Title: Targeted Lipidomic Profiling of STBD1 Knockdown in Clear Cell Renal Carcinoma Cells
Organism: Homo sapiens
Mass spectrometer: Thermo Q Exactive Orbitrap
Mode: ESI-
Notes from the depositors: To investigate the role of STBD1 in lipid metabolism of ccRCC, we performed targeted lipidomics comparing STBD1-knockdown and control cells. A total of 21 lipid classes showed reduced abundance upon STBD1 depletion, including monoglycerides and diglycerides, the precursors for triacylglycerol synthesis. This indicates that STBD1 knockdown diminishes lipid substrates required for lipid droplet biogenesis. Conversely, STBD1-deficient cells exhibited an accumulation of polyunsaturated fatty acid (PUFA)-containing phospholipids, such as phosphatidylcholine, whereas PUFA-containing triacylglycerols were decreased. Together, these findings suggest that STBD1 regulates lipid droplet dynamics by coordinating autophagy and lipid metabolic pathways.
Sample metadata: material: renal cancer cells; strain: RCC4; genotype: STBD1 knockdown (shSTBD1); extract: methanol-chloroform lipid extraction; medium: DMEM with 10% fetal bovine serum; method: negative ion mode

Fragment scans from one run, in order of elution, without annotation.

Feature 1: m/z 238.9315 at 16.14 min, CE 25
* 102.9555 / 100
* 195.1382 / 11
* 209.0068 / 5
* 112.9842 / 5
* 103.0192 / 5
* 174.2076 / 5

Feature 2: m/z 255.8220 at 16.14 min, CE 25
* 219.8450 / 100
* 97.4784 / 5
* 255.8227 / 5
* 76.3126 / 4
* 140.6627 / 4
* 128.6212 / 4

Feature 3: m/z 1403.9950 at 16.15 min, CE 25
* 281.2483 / 100
* 255.2325 / 87
* 673.4822 / 55
* 417.2406 / 51
* 152.9950 / 50
* 391.2269 / 41
* 78.9575 / 28
* 1403.9780 / 23
* 435.2499 / 10
* 409.2356 / 10
* 96.9679 / 9
* 1054.9003 / 7
* 849.3549 / 6

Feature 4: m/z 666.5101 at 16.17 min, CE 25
* 241.2164 / 100
* 580.9626 / 66
* 152.9949 / 55
* 377.2090 / 54
* 288.2936 / 44
* 359.8991 / 23
* 94.9236 / 22
* 84.9003 / 22
* 83.9776 / 21

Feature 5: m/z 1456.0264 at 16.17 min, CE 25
* 281.2486 / 100
* 152.9949 / 48
* 417.2412 / 37
* 699.4961 / 26
* 78.9574 / 19
* 435.2515 / 16
* 279.2324 / 13
* 283.2640 / 11
* 697.4816 / 8
* 701.5066 / 6
* 1456.0154 / 5
* 415.2272 / 5

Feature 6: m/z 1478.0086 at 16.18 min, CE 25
* 281.2485 / 100
* 915.0119 / 23
* 84.0206 / 19
* 492.3083 / 17
* 168.9534 / 16
* 113.0984 / 15

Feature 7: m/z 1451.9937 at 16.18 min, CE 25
* 281.2489 / 100
* 1119.1912 / 70
* 763.8350 / 69
* 230.1907 / 66
* 737.5120 / 57
* 546.7545 / 52
* 306.0931 / 51
* 205.8107 / 50

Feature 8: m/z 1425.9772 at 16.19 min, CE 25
* 1425.9723 / 100
* 281.2476 / 99
* 255.2326 / 84
* 988.0057 / 52
* 1399.3401 / 51
* 1076.4464 / 49
* 587.2914 / 48
* 666.9902 / 47
* 351.0399 / 46
* 551.2324 / 44
* 255.8293 / 42
* 218.0546 / 39
* 231.0371 / 39
* 103.9998 / 36

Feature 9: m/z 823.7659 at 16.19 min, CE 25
* 97.4763 / 100
* 224.3476 / 71
* 625.9196 / 70
* 307.6584 / 70
* 157.0525 / 69
* 231.1232 / 65
* 95.3475 / 62
* 79.3768 / 56

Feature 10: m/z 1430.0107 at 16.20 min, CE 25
* 281.2477 / 100
* 152.9950 / 67
* 417.2426 / 28
* 78.9570 / 26
* 673.4828 / 26
* 699.4900 / 23
* 255.2341 / 23
* 435.2529 / 21
* 391.2247 / 21
* 1430.0056 / 16
* 253.2166 / 16
* 1391.4744 / 14

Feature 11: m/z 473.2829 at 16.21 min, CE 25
* 473.2824 / 100
* 92.0457 / 7
* 221.0388 / 7
* 447.0492 / 7

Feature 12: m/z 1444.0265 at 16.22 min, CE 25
* 281.2485 / 100
* 152.9959 / 91
* 580.9699 / 87
* 580.8855 / 74
* 76.9398 / 49
* 476.7553 / 49
* 916.0955 / 48
* 213.2170 / 45
* 165.9524 / 41

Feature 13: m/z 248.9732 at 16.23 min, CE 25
* 248.9731 / 100
* 112.9843 / 2

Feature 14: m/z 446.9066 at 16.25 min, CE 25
* 174.9555 / 100
* 242.9437 / 21
* 97.4787 / 19
* 243.3681 / 15
* 131.5889 / 14
* 116.2806 / 13
* 242.6091 / 13
* 204.5359 / 13

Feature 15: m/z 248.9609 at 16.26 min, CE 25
* 112.9843 / 100

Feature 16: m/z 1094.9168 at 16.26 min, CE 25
* 255.2329 / 100
* 792.6689 / 20
* 648.6287 / 19
* 113.0228 / 15
* 269.2477 / 11
* 367.3580 / 11
* 101.0228 / 8
* 810.6813 / 7
* 89.0224 / 6
* 85.0271 / 6
* 768.5461 / 5

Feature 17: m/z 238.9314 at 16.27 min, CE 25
* 102.9555 / 100
* 195.1386 / 12
* 112.9841 / 8
* 183.9118 / 5

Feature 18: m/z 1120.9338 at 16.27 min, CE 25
* 281.2486 / 100
* 648.6287 / 21
* 113.0228 / 17
* 792.6703 / 15
* 476.7695 / 7
* 1009.3282 / 7
* 101.0225 / 6
* 117.9663 / 6
* 790.5327 / 6
* 266.2405 / 5
* 105.0845 / 5

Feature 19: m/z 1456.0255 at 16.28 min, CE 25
* 281.2477 / 100
* 417.2430 / 37
* 699.4931 / 36
* 152.9948 / 29
* 78.9571 / 23
* 435.2529 / 16
* 534.6755 / 15
* 976.2443 / 13
* 589.4446 / 13

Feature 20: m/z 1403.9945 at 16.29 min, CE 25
* 281.2503 / 100
* 255.2332 / 73
* 152.9952 / 52
* 673.4795 / 43
* 391.2253 / 37
* 1299.5208 / 28
* 591.0894 / 26
* 417.2424 / 24
* 522.0152 / 24
* 513.4603 / 23
* 233.9857 / 19
* 109.0673 / 19

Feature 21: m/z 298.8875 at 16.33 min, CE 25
* 94.9237 / 100
* 104.9519 / 24
* 102.9549 / 22
* 252.9966 / 10

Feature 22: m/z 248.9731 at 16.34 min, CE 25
* 248.9730 / 100
* 112.9843 / 3

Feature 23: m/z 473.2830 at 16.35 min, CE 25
* 473.2825 / 100
* 97.4783 / 12
* 464.3089 / 7
* 362.9203 / 7
* 183.5854 / 5
* 80.4336 / 5

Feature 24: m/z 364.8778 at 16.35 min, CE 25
* 92.9267 / 100
* 102.9554 / 38
* 230.2642 / 29
* 228.9037 / 27
* 277.1848 / 21
* 117.1480 / 18

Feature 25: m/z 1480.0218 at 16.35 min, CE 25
* 581.0062 / 100
* 281.2468 / 75
* 1358.3553 / 42
* 1359.4141 / 42
* 323.0406 / 41
* 1381.6444 / 38
* 664.2979 / 36
* 359.6661 / 35

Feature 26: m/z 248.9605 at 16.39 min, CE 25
* 112.9844 / 100

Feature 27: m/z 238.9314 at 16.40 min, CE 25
* 102.9555 / 100
* 195.1386 / 11
* 112.9839 / 10
* 178.1476 / 5

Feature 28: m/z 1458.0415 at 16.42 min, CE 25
* 281.2493 / 100
* 152.9955 / 69
* 283.2661 / 40
* 435.2552 / 33
* 961.7729 / 28
* 419.2527 / 25
* 80.9446 / 24
* 460.4516 / 24
* 78.9571 / 24
* 726.4663 / 23
* 96.0116 / 20

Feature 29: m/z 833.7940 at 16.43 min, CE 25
* 725.5009 / 100
* 545.9307 / 92
* 137.8368 / 88
* 111.9726 / 83

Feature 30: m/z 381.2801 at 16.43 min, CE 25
* 381.2795 / 100
* 360.1289 / 13
* 244.8913 / 13
* 205.1589 / 12
* 302.3060 / 11
* 331.2159 / 10
* 144.9138 / 10

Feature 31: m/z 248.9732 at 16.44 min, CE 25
* 248.9731 / 100
* 112.9843 / 3

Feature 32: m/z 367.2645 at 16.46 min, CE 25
* 367.2639 / 100
* 94.9233 / 23
* 231.9305 / 12
* 187.9415 / 11
* 283.2954 / 10
* 329.3760 / 9
* 126.9497 / 9

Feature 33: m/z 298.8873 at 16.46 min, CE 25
* 94.9236 / 100
* 102.9549 / 24
* 104.9522 / 21

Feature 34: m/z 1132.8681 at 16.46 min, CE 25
* 327.2335 / 100
* 580.8826 / 67
* 1132.8569 / 44
* 283.2426 / 41
* 555.2722 / 18
* 747.3344 / 17
* 93.0708 / 17
* 500.8869 / 17
* 153.1169 / 16
* 678.8901 / 16
* 413.2075 / 15
* 554.9210 / 15
* 543.1346 / 15

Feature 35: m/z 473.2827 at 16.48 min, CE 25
* 473.2826 / 100
* 245.9884 / 7
* 361.2299 / 7
* 319.8582 / 6

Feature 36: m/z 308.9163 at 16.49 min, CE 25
* 104.9526 / 100
* 220.8526 / 18
* 112.9840 / 11
* 218.8843 / 8

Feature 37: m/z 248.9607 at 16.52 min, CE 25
* 112.9843 / 100

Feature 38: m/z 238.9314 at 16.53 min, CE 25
* 102.9555 / 100
* 195.1387 / 11
* 112.9843 / 10

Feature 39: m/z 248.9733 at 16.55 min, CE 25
* 248.9731 / 100
* 112.9843 / 3

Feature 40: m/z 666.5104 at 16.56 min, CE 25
* 241.2177 / 100
* 377.2132 / 44
* 152.9948 / 41
* 585.6633 / 22
* 417.7935 / 22
* 275.1971 / 21
* 78.9569 / 21
* 442.6715 / 20
* 629.6049 / 20

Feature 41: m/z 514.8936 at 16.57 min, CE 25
* 174.9555 / 100
* 242.9427 / 32
* 93.1049 / 27
* 507.1486 / 24
* 468.4922 / 23
* 506.1666 / 22
* 365.6837 / 22

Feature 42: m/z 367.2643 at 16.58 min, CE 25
* 367.2637 / 100
* 231.9312 / 19
* 94.9231 / 15
* 187.9408 / 14
* 346.4111 / 10
* 318.2440 / 9

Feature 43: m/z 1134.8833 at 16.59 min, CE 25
* 303.2316 / 100
* 1134.8745 / 76
* 329.2461 / 65
* 292.8084 / 47
* 258.7506 / 43
* 92.1159 / 40

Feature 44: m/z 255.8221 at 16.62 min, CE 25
* 219.8454 / 100
* 97.4798 / 13
* 80.3538 / 5

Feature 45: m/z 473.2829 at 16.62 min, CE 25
* 473.2816 / 100
* 97.4781 / 12
* 164.0219 / 7
* 236.3161 / 6
* 95.4662 / 6
* 137.1999 / 5
* 87.1277 / 5

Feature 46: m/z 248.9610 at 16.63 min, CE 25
* 112.9844 / 100

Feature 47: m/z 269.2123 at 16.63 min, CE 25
* 269.2124 / 100
* 107.0488 / 8

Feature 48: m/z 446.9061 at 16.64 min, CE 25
* 174.9556 / 100
* 242.9427 / 38
* 286.0056 / 20
* 239.1820 / 18
* 146.0637 / 16

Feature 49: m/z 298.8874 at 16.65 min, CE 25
* 94.9236 / 100
* 102.9549 / 30
* 104.9520 / 24

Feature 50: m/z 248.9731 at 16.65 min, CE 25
* 248.9731 / 100
* 112.9844 / 3

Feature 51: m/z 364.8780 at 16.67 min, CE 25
* 92.9266 / 100
* 102.9549 / 59
* 228.9029 / 28
* 199.9711 / 17
* 314.9631 / 15
* 317.0355 / 14
